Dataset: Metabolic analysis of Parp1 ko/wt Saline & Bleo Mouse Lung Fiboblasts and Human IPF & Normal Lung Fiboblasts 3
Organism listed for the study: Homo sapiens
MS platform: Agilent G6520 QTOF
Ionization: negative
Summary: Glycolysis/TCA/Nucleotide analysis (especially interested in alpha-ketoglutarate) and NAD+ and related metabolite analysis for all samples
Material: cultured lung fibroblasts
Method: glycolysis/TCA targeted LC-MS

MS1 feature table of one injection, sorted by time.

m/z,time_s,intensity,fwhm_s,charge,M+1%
241.215,156,1.2e3,7,-,-
183.004,156,1.0e3,64,-,-
999.018,156,9.9e2,35,-,-
656.563,156,8.0e2,9,-,-
451.317,156,7.7e2,6,-,-
365.241,156,7.3e2,6,-,-
393.275,156,7.3e2,6,-,-
654.560,156,7.0e2,4,-,-
754.542,157,1.8e3,8,1,42
803.557,157,1.3e3,8,-,-
357.927,157,1.0e3,7,-,-
831.572,157,9.6e2,5,-,-
1005.008,157,7.3e2,38,-,-
814.528,157,6.9e2,21,-,-
685.584,157,6.8e2,7,-,-
709.937,157,6.7e2,28,-,-
756.552,157,6.5e2,8,-,-
590.490,157,6.3e2,8,-,-
684.594,158,1.6e3,13,-,-
842.555,158,1.6e3,7,-,-
826.571,158,1.5e3,5,-,-
150.933,158,1.5e3,26,-,-
461.231,158,1.4e3,6,-,-
283.050,158,1.2e3,9,-,-
800.536,158,1.0e3,10,-,-
219.042,158,8.8e2,24,-,-
593.976,158,8.4e2,32,-,-
275.135,158,7.9e2,16,-,-
1034.988,158,7.1e2,97,-,-
753.534,158,6.9e2,7,-,-
709.942,158,5.9e2,48,-,-
882.998,158,5.8e2,24,-,-
152.931,159,1.2e3,19,-,-
978.976,159,1.2e3,68,-,-
516.318,159,1.1e3,12,-,-
388.153,159,8.5e2,10,-,-
463.231,159,8.0e2,7,-,-
481.963,159,7.8e2,20,-,-
578.312,159,6.7e2,10,-,-
341.097,159,6.2e2,9,-,-
